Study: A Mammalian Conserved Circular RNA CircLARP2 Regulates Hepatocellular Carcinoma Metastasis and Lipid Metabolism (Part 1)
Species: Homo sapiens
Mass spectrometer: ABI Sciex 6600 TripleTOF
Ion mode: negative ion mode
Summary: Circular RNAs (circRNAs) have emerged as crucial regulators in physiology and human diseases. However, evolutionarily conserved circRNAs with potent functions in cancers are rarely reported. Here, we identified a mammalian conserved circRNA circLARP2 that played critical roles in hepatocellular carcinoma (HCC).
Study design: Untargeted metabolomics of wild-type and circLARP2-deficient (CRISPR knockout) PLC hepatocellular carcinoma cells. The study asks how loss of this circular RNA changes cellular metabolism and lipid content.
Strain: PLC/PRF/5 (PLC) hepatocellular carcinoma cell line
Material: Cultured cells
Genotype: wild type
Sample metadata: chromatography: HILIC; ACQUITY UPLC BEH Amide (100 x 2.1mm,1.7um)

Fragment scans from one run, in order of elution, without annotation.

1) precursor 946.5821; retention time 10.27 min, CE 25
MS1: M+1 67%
MZ	Abundance
112.9850	100
147.8318	5
174.9547	7
325.7290	5
367.9487	5

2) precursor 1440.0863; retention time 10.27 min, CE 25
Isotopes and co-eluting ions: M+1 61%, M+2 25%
MZ	Abundance
122.9037	3
227.2021	4
253.2187	15
259.2456	7
303.2339	100
304.2376	4
404.6538	3
436.2850	12
569.5701	3
632.5450	3
646.2394	4
672.4983	6
722.5161	37

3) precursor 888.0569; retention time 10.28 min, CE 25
MZ	Abundance
78.9582	14
152.9956	30
223.0018	21
241.0122	96
242.0165	4
259.0220	7
283.2652	97
284.2682	12
297.0376	14
305.2496	100
306.2532	23
419.2584	42
420.2613	8
437.2676	4
581.3137	27
582.3159	9
599.3200	4
603.2972	5

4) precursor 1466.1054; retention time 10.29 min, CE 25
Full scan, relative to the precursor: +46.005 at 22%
MZ	Abundance
214.9027	3
226.0331	3
229.0635	4
253.2177	21
259.2422	5
303.2340	100
304.2383	12
305.2463	7
329.2478	6
418.2760	5
436.2873	15
472.2538	4
672.5024	6
699.2246	4
722.5181	41
723.5188	4
748.5365	6

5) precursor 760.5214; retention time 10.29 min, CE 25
MZ	Abundance
78.9582	4
140.0114	2
152.9956	5
229.1971	4
253.2181	100
255.2339	9
281.2498	2
283.2427	19
327.2341	45
391.2284	3
432.2904	4
446.3056	3
450.3007	15
464.3158	9
673.4861	5
700.5308	32
760.5308	16

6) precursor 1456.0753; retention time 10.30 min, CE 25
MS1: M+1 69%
MZ	Abundance
76.8924	6
101.9008	5
123.0252	6
248.2921	6
253.2182	100
301.9698	6
303.2337	53
409.7721	6
418.2716	6
436.2876	14
442.8049	5
643.9866	7
672.5029	40
722.5172	23
955.5204	7

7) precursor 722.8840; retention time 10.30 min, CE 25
MZ	Abundance
140.0113	2
259.2442	8
303.2340	100
304.2372	13
418.2755	5
436.2850	14

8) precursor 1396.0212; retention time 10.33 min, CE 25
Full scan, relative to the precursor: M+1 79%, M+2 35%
MZ	Abundance
78.9579	3
140.0117	3
159.9124	2
217.8886	3
227.2018	3
253.2181	90
259.2448	7
303.2340	100
318.0399	2
418.2742	7
436.2850	23
508.7743	2
664.7502	2
672.5005	33
722.5166	41

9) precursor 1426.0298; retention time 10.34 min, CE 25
MZ	Abundance
140.0107	4
163.9574	3
241.2190	4
253.2186	16
255.2339	16
259.2452	8
267.2337	45
269.2514	4
281.2503	11
301.8988	6
303.2341	100
436.2858	15
452.2767	4
702.5116	25
722.5140	42
723.5082	4

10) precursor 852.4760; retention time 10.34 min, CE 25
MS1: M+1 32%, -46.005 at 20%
MZ	Abundance
164.9266	13
223.9652	17
259.2445	6
281.2483	8
301.9504	11
303.2343	40
329.2486	13
433.1938	28
520.2369	67
747.5748	7
792.5865	21
852.4750	100

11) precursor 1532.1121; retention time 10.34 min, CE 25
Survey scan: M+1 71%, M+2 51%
MZ	Abundance
100.1386	3
127.8489	3
143.9919	3
151.8184	3
253.2185	19
259.2435	8
279.2335	9
281.2430	3
303.2341	100
327.2357	4
329.2499	30
436.2859	19
446.3179	4
722.5124	34
748.5316	17
1044.0986	4
1144.3569	4
1313.1249	4

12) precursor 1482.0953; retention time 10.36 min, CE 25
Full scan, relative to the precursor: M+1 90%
MZ	Abundance
83.1189	2
109.8942	2
140.0114	3
253.2182	24
259.2440	8
275.0952	3
285.2603	4
303.2339	100
304.2348	3
329.2498	50
411.1898	2
418.2744	5
436.2844	20
462.3036	4
672.4993	5
722.5168	28
748.5333	34
750.5508	3

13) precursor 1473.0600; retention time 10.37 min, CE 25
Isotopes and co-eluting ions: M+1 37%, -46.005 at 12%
MZ	Abundance
78.9580	5
140.0112	3
196.0375	2
259.2435	6
260.2454	2
285.2598	2
303.2340	100
304.2370	32
329.2498	51
330.2528	20
418.2735	6
436.2847	16
437.2889	6
462.3009	3
722.5182	23
723.5175	20
748.5314	21
749.5332	20

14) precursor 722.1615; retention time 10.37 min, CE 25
MZ	Abundance
259.2441	8
303.2340	100
418.2755	4
436.2849	13

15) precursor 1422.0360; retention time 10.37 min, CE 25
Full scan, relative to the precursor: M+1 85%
MZ	Abundance
91.0966	3
94.1186	3
253.2180	100
259.2412	4
303.2341	61
329.2496	46
344.9017	3
436.2854	18
439.2656	3
672.5007	19
698.5122	13
722.5256	16
748.5304	27

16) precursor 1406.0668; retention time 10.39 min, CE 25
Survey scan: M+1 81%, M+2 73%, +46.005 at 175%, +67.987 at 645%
MZ	Abundance
253.2181	100
427.8318	3
436.2854	8
672.5015	39
996.6321	3

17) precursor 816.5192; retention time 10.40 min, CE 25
MZ	Abundance
168.0431	4
253.2190	6
255.2338	60
267.2339	37
269.2501	5
279.2342	31
280.2366	12
281.2493	41
293.2498	100
295.2661	3
301.9500	3
303.2343	28
329.2502	41
436.2854	5
462.3029	5
480.3136	6
748.5309	22
756.5607	65

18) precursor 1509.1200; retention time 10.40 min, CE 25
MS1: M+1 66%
MZ	Abundance
78.9581	9
168.0428	8
241.2189	4
253.2186	11
255.2350	15
285.2591	5
301.9529	5
303.2339	53
304.2381	15
329.2500	93
330.2534	29
436.2868	12
462.2988	7
715.5789	100
716.5636	4
718.5413	8
748.5319	44
749.5354	46

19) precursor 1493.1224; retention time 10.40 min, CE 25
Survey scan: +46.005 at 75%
MZ	Abundance
134.1153	6
217.8063	7
230.1206	8
253.2171	12
266.9339	7
275.0640	8
303.2342	100
304.2387	28
327.2360	13
329.2494	60
330.2555	21
508.8191	8
715.5789	13
722.5206	17
723.5258	13
748.5320	38
749.5385	30
789.4053	7

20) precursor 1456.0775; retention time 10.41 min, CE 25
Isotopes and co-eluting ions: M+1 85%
MZ	Abundance
259.2445	7
303.2340	100
304.2382	3
418.2754	4
436.2849	14
722.5167	46

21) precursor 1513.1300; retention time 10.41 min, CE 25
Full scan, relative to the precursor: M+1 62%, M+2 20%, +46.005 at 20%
MZ	Abundance
227.2030	4
255.2337	100
256.2372	24
269.2489	4
303.2345	10
304.2391	2
480.3125	4
717.5772	3
718.5419	38
719.5457	34
778.5568	3
779.5513	3

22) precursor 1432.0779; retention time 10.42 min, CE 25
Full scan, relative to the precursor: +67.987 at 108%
MZ	Abundance
111.9917	2
253.2181	100
254.2236	2
281.2495	4
301.9495	6
462.3023	4
672.4990	13
698.5162	23

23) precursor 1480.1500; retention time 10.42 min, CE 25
MZ	Abundance
78.9580	6
259.2454	9
267.2336	6
281.2474	7
285.2587	6
303.2339	91
304.2387	27
329.2503	100
330.2520	40
436.2822	12
462.3017	13
614.7508	5
715.5791	15
716.5865	5
748.5294	68
749.5347	64
1018.3347	5
1135.1110	5

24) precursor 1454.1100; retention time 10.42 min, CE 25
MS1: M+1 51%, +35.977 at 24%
MZ	Abundance
86.1055	4
259.2427	11
303.2339	100
303.2735	5
304.2375	31
329.2525	9
330.2538	6
418.2790	6
436.2832	13
459.8452	5
677.1562	5
722.5168	34
723.5153	31

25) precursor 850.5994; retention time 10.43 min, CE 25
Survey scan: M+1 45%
MZ	Abundance
255.2330	24
281.2509	23
283.2448	29
285.2587	5
303.2336	7
327.2337	75
329.2496	76
343.2658	21
462.3378	5
478.3347	9
480.3481	22
585.9349	6
686.4593	5
744.5579	13
790.5783	100

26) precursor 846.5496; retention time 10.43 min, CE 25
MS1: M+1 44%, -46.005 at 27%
MZ	Abundance
81.9422	3
112.9849	100
148.9007	3
168.0440	3
174.8415	3
281.2497	87
301.9034	6
308.1117	3
351.2299	3
357.2810	48

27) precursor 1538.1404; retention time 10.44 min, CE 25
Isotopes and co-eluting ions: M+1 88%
MZ	Abundance
168.0426	2
227.2027	2
255.2337	100
281.2495	40
480.3110	5
716.5815	4
717.5839	3
718.5424	39
744.5582	41
778.5575	3
804.5764	2

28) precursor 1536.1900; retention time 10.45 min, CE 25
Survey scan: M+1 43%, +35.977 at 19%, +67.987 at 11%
MZ	Abundance
78.9582	9
168.0429	12
253.2188	4
255.2341	12
256.2369	2
281.2495	15
282.2530	3
329.2501	14
330.2540	10
331.2553	2
715.5784	100
716.5821	94
744.5581	7
745.5587	7
774.5430	2
775.5566	7
776.5645	5

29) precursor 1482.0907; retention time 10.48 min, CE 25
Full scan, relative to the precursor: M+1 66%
MZ	Abundance
259.2437	7
301.9009	6
303.2339	100
304.2354	3
329.2506	7
418.2737	4
436.2855	13
462.3000	3
722.5162	37
748.5290	11
942.1203	2

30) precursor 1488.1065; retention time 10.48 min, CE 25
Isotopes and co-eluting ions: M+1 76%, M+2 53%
MZ	Abundance
126.8531	2
135.1703	2
140.0115	4
196.0388	3
253.2195	3
267.2339	100
281.2497	87
282.2541	3
390.4221	2
478.2984	4
554.9490	2
602.1402	2
728.5270	54
1357.1552	2

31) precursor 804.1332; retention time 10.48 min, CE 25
MZ	Abundance
168.0430	3
255.2337	56
281.2495	100
480.3139	4
506.3233	2
744.5583	46

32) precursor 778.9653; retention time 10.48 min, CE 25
MZ	Abundance
168.0427	2
227.2015	3
255.2337	100
256.2372	14
480.3100	4
718.5421	16
719.5433	11

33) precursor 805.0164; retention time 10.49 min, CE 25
MZ	Abundance
168.0427	3
224.0702	2
255.2337	55
256.2371	6
281.2495	100
282.2530	12
480.3125	4
744.5581	26
745.5607	13

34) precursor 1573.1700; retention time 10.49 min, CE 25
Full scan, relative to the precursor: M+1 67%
MZ	Abundance
87.5825	11
202.6887	11
243.3032	10
255.2336	46
256.2359	15
262.3176	11
279.2334	27
281.2498	83
282.2539	23
285.2147	13
305.2504	100
306.2544	27
541.5173	11
731.0682	12
744.5630	47
745.5590	39
752.5657	43
753.5657	45

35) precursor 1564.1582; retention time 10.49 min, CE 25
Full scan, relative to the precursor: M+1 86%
MZ	Abundance
168.0427	2
255.2337	49
281.2495	100
480.3125	6
744.5579	87
745.5690	3
804.5808	4

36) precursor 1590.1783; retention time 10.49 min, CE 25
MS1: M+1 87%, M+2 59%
MZ	Abundance
255.2338	19
281.2496	100
506.3260	3
744.5581	31
770.5737	33

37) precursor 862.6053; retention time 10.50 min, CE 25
MZ	Abundance
152.9951	14
285.2595	27
311.2976	17
313.2853	6
327.2339	10
329.2498	100
355.2651	10
355.7177	6
370.3398	6
447.2922	11
490.3323	19
511.4345	7
802.5853	43

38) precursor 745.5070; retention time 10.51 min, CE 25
MZ	Abundance
168.0429	5
224.0698	3
255.2337	47
256.2371	29
281.2496	100
282.2529	74
480.3112	3
481.3152	4

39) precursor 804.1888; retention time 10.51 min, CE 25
MZ	Abundance
168.0431	3
255.2337	44
281.2495	100
480.3103	4
744.5576	39

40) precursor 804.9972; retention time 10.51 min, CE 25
MZ	Abundance
168.0434	2
255.2337	42
256.2374	4
281.2495	100
282.2526	12
480.3111	4
744.5577	27
745.5601	10

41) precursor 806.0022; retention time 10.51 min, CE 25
MZ	Abundance
168.0428	4
224.0700	2
255.2338	45
256.2371	26
257.2401	2
281.2496	100
282.2530	72
283.2567	4
480.3127	4
481.3155	3
744.5609	2
745.5607	43
746.5630	7

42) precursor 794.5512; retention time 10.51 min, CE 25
MZ	Abundance
144.1253	3
168.0432	5
237.9703	3
255.2337	39
281.2494	100
283.2663	8
303.2342	14
305.2492	17
480.3190	5
496.8885	4
744.5576	37

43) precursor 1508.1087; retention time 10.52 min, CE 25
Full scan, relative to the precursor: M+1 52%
MZ	Abundance
78.9582	3
241.2176	3
249.7830	2
255.2341	5
259.2439	6
281.2502	9
282.2540	5
303.2340	100
329.2502	44
436.2852	7
444.2909	3
462.2993	13
676.8246	3
688.5465	3
744.5653	5
748.5311	63
1191.9257	2
1210.2271	2

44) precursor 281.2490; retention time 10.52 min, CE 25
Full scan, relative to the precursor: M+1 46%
MZ	Abundance
170.9858	2
184.9154	2
215.0447	2
281.2496	100

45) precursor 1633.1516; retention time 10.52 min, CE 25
MZ	Abundance
112.9052	3
112.9850	100
183.0222	3
255.2355	4
281.2513	11
665.3020	4
744.5591	6
745.5562	4

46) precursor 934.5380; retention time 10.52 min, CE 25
MZ	Abundance
89.0237	22
101.0236	14
113.0237	11
119.0339	6
146.9606	29
161.0452	8
174.9559	100
179.0559	13
301.8977	10
489.7199	6
782.6368	5
888.6471	46
912.2662	5

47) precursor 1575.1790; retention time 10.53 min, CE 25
MZ	Abundance
78.7980	27
82.3406	25
97.2375	25
105.4857	24
153.0173	23
164.0950	27
175.8593	25
200.4976	24
218.2963	27
218.3203	26
228.6835	24
255.2354	48
279.2342	26
281.2500	100
421.7558	31
744.5618	43
745.5606	34
754.5822	34

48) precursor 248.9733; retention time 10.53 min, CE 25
MZ	Abundance
77.5969	2
107.5806	2
129.5823	1
140.9638	1
151.2587	1
171.7811	1
248.9741	100

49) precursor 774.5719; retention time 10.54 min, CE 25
MZ	Abundance
140.0113	2
253.2179	11
255.2328	4
267.2339	50
281.2496	10
285.2598	8
329.2499	100
444.2888	5
462.3017	13
464.3148	4
714.5472	22

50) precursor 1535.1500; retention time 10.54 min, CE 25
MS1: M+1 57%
MZ	Abundance
78.9581	8
168.0429	6
253.2163	8
255.2332	21
267.2339	26
281.2491	43
282.2538	10
303.2339	13
329.2492	60
330.2525	19
462.3005	8
714.5423	17
715.5765	100
744.5575	24
745.5557	19
749.5447	6
774.5497	22
775.5539	21

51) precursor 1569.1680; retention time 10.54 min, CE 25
MZ	Abundance
135.8134	5
143.9572	5
255.2337	45
256.2371	32
257.2398	22
281.2495	100
282.2530	99
283.2552	51
284.2593	15
574.7254	6
744.5587	8
745.5604	43
746.5629	75
747.5681	46
748.5670	30
749.5795	12
775.1536	5
1282.5745	8

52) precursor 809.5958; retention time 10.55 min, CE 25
MZ	Abundance
107.9485	10
255.2340	18
256.2373	35
257.2399	32
258.2441	16
281.2485	54
282.2532	100
283.2553	98
284.2592	62
285.2618	16
363.1660	10
603.4304	9
747.5680	18
748.5710	23
749.5661	75
767.3576	11

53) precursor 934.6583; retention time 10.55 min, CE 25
MZ	Abundance
89.0235	15
101.0241	10
113.0239	5
146.9608	35
174.9558	100
179.0559	12
301.9448	9
367.1938	5
479.6711	8
888.6432	27

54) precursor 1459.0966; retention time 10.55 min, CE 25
MZ	Abundance
193.8643	5
253.2174	54
254.2219	11
257.0450	4
279.2335	100
280.2369	27
281.2492	9
436.2844	10
606.7322	5
698.5175	39
699.5222	42
1298.2428	6

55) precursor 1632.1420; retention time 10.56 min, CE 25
MZ	Abundance
76.8261	4
94.0098	5
95.5565	4
112.9849	100
234.7332	4
281.2499	11
476.7569	5
485.5111	4
708.1269	5
744.5598	11
1275.6830	5
1345.2562	5
1478.5220	4

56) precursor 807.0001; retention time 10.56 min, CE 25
MZ	Abundance
168.0424	5
224.0693	3
255.2335	38
256.2370	38
257.2407	14
281.2495	100
282.2529	100
283.2559	45
284.2605	4
480.3143	2
481.3156	5
482.3146	3
745.5632	5
746.4229	3
746.5654	54
747.5692	10

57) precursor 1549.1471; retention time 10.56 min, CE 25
MZ	Abundance
78.9582	39
152.9955	56
279.2332	26
281.2498	68
282.2521	19
283.2668	100
284.2697	20
327.2346	27
419.2584	66
420.2648	29
437.2715	24
701.5189	74
702.5190	65
729.5728	18
744.5546	19
788.5551	37
789.5552	47
790.5427	18

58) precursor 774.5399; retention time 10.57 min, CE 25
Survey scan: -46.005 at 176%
MZ	Abundance
253.2181	15
255.2334	3
267.2337	54
281.2497	12
282.2536	7
283.2570	6
284.2584	2
285.2596	8
329.2498	100
444.2906	5
462.3017	13
464.3185	4
714.5469	24
774.5476	20

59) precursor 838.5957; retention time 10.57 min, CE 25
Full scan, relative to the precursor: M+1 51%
MZ	Abundance
152.9951	2
169.9658	2
281.2504	3
285.2605	8
301.2182	18
301.9022	5
303.2353	5
305.2496	100
329.2499	44
331.2657	9
465.2454	2
466.3330	9
472.3195	4
490.3348	10
494.3612	3
706.9410	3
751.5206	3
778.5779	59

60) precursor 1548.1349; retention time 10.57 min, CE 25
MZ	Abundance
78.9580	23
152.9956	40
216.1809	6
253.2192	10
255.2325	7
279.2349	18
281.2487	56
283.2658	87
327.2344	9
417.2423	12
419.2579	58
437.2684	23
463.3749	6
701.5161	100
728.5638	11
744.5645	13
788.5463	68
1264.0979	6

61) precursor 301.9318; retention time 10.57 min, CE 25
MZ	Abundance
99.0517	100
104.9662	98
149.1432	83
212.8851	80

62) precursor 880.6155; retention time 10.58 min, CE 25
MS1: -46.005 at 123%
MZ	Abundance
88.9824	4
168.0435	8
224.0696	5
255.2345	29
283.2654	41
285.2598	4
303.2338	100
309.2810	35
329.2500	76
357.2816	13
508.3408	6
534.3586	6
820.5895	67

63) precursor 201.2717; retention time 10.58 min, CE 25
MZ	Abundance
80.8551	97
89.4786	90
157.2417	100

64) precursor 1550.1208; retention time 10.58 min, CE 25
MZ	Abundance
78.9581	6
140.0114	6
152.9958	6
196.0383	5
229.1964	6
281.2504	5
283.2380	13
283.2704	68
284.2696	5
327.2342	100
419.2576	5
420.2645	3
480.3109	17
701.5135	4
702.5223	5
789.5447	4
790.5428	89
791.5510	3

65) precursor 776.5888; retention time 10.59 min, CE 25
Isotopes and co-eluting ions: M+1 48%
MZ	Abundance
78.9578	5
152.9949	9
168.0431	9
227.2022	4
241.2179	89
253.2180	28
255.2338	82
267.2333	15
281.2496	85
282.2528	50
283.2655	26
284.2686	18
329.2496	32
330.2530	8
331.2578	5
464.3122	4
492.3465	6
716.5677	100

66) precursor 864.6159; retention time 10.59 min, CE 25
MZ	Abundance
78.9582	12
141.9476	8
144.1661	9
152.9952	21
247.7585	8
283.2648	47
311.2756	14
329.2491	45
355.2657	100
357.2815	16
419.2607	28
437.2671	12
466.3320	19
777.5461	28
804.5950	88
840.9172	9

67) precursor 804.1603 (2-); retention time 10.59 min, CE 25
MZ	Abundance
168.0440	2
253.2177	3
255.2337	34
281.2495	100
480.3112	7
744.5576	85

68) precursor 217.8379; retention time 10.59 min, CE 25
MZ	Abundance
77.9368	100
108.0629	82
121.1904	86
164.8540	92

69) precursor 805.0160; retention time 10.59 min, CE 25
MZ	Abundance
168.0423	3
253.2177	3
255.2338	36
256.2372	4
281.2495	100
282.2524	11
480.3108	5
744.5582	24
745.5626	9

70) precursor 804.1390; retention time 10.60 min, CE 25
MZ	Abundance
168.0430	3
253.2174	3
255.2337	36
281.2495	100
480.3125	5
744.5585	38

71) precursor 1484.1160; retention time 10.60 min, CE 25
MZ	Abundance
87.0079	2
236.1216	2
253.2174	17
266.7929	2
279.2340	100
290.0946	2
303.2349	12
304.2374	3
311.8739	2
380.4402	2
401.6821	2
406.6905	2
436.2832	3
436.4722	2
698.5181	35
724.5298	14
942.0389	3
1129.4215	2

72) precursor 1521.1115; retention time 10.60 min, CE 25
MZ	Abundance
78.9585	11
123.7656	7
134.7340	7
234.7242	7
283.2425	46
284.2483	21
327.2339	100
328.2363	32
399.9992	9
432.2892	10
450.2993	35
451.3033	10
646.5878	7
760.5289	53
761.5271	52
841.7483	7
1118.8016	8
1504.0430	8

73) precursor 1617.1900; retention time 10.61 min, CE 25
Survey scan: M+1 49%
MZ	Abundance
281.2496	100
282.2530	26
506.3268	4
770.5740	35
771.5773	33

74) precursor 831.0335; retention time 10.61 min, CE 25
MZ	Abundance
281.2496	100
282.2532	18
506.3253	3
770.5740	15
771.5757	11
